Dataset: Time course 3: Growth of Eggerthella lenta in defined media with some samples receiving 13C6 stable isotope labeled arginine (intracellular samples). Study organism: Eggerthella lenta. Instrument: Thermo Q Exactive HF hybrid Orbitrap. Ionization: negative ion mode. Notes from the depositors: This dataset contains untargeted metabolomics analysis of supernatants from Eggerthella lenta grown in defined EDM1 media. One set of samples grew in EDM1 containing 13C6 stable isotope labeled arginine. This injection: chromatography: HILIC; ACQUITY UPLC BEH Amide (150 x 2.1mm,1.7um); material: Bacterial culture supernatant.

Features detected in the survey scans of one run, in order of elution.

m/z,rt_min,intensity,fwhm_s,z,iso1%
151.8741,6.81,1.8e4,18,-,-
179.8407,6.81,1.3e4,20,-,-
267.8562,6.81,1.2e4,5,-,-
160.9355,6.82,6.9e4,32,-,-
217.8657,6.82,6.3e4,22,-,-
277.7704,6.82,2.7e4,15,-,-
326.8622,6.82,2.7e4,28,-,-
219.9502,6.82,2.6e4,13,-,-
137.8982,6.82,2.1e4,8,-,-
120.9077,6.82,2.1e4,17,-,-
323.8670,6.82,1.6e4,29,-,-
337.8880,6.82,1.1e4,3,-,-
144.9352,6.82,9.3e3,6,-,-
277.8285,6.83,4.4e4,19,-,-
144.9177,6.83,3.4e4,8,-,-
362.7796,6.83,2.6e4,21,-,-
361.8165,6.83,2.4e4,20,-,-
115.5701,6.83,1.3e4,7,-,-
295.8313,6.84,3.6e4,23,-,-
348.8594,6.84,3.0e4,11,-,-
115.9123,6.84,2.0e4,15,-,-
91.0072,6.84,2.0e4,12,-,-
116.9336,6.84,2.0e4,16,-,-
273.9184,6.84,1.4e4,32,-,-
484.7906,6.84,1.3e4,9,-,-
95.0252,6.84,1.3e4,6,-,-
373.8081,6.84,1.2e4,5,-,-
145.8913,6.84,1.2e4,9,-,-
214.8595,6.86,5.6e4,14,-,-
121.9046,6.86,5.3e4,21,-,-
253.7941,6.86,4.4e4,11,-,-
334.8921,6.86,3.7e4,15,-,-
316.7791,6.86,3.4e4,9,-,-
133.9237,6.86,3.4e4,4,-,-
341.7191,6.86,3.2e4,9,-,-
328.8105,6.86,2.9e4,6,-,-
263.8229,6.86,2.7e4,10,-,-
117.0214,6.86,2.3e4,29,-,-
394.7563,6.86,2.3e4,16,-,-
263.7724,6.86,1.9e4,11,-,-
